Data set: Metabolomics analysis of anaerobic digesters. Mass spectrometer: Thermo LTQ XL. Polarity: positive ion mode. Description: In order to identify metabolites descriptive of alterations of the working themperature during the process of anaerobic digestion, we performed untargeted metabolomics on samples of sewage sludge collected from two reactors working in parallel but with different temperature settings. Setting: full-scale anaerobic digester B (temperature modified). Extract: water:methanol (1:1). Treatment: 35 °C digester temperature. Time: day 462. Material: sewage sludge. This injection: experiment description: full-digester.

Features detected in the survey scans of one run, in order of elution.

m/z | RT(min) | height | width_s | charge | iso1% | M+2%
123.092 | 2.98 | 1.0e4 | 17 | - | - | -
305.157 | 2.98 | 9.7e3 | 10 | - | - | -
59.060 | 3.01 | 1.5e5 | 9 | - | - | -
287.116 | 3.01 | 2.4e4 | 15 | - | - | -
64.015 | 3.03 | 2.0e5 | 6 | - | - | -
79.989 | 3.06 | 2.5e5 | 6 | - | - | -
60.044 | 3.06 | 2.4e5 | 8 | - | - | -
300.201 | 3.07 | 5.4e4 | 99 | - | - | -
181.027 | 3.07 | 2.0e4 | 10 | - | - | -
137.065 | 3.07 | 1.0e4 | 19 | - | - | -
214.016 | 3.07 | 7.9e3 | 11 | - | - | -
267.046 | 3.07 | 7.9e3 | 19 | - | - | -
377.326 | 3.07 | 7.5e3 | 53 | - | - | -
268.096 | 3.09 | 1.7e4 | 14 | - | - | -
252.102 | 3.10 | 1.9e4 | 11 | - | - | -
268.098 | 3.10 | 1.7e4 | 12 | - | - | -
512.414 | 3.10 | 8.3e3 | 9 | - | - | -
60.044 | 3.12 | 2.2e5 | 8 | - | - | -
64.015 | 3.12 | 2.2e5 | 9 | - | - | -
79.989 | 3.13 | 3.2e5 | 5 | - | - | -
88.075 | 3.13 | 3.0e5 | 12 | - | - | -
145.097 | 3.15 | 6.4e4 | 25 | - | - | -
253.106 | 3.15 | 2.5e4 | 24 | - | - | -
453.346 | 3.17 | 8.0e3 | 7 | - | - | -
128.070 | 3.18 | 1.5e4 | 29 | - | - | -
268.100 | 3.20 | 3.7e4 | 7 | - | - | -
252.114 | 3.20 | 3.2e4 | 13 | - | - | -
252.103 | 3.20 | 3.0e4 | 9 | - | - | -
268.109 | 3.20 | 2.7e4 | 18 | - | - | -
252.120 | 3.20 | 1.0e4 | 23 | - | - | -
252.098 | 3.21 | 1.0e4 | 14 | - | - | -
64.015 | 3.23 | 2.2e5 | 7 | - | - | -
254.113 | 3.23 | 1.0e4 | 18 | - | - | -
268.117 | 3.23 | 8.5e3 | 19 | - | - | -
231.170 | 3.23 | 8.0e3 | 17 | - | - | -
88.075 | 3.24 | 3.1e5 | 6 | - | - | -
141.032 | 3.24 | 7.9e3 | 21 | - | - | -
60.044 | 3.26 | 2.4e5 | 8 | - | - | -
79.989 | 3.27 | 3.3e5 | 5 | - | - | -
59.060 | 3.27 | 1.3e5 | 21 | - | - | -
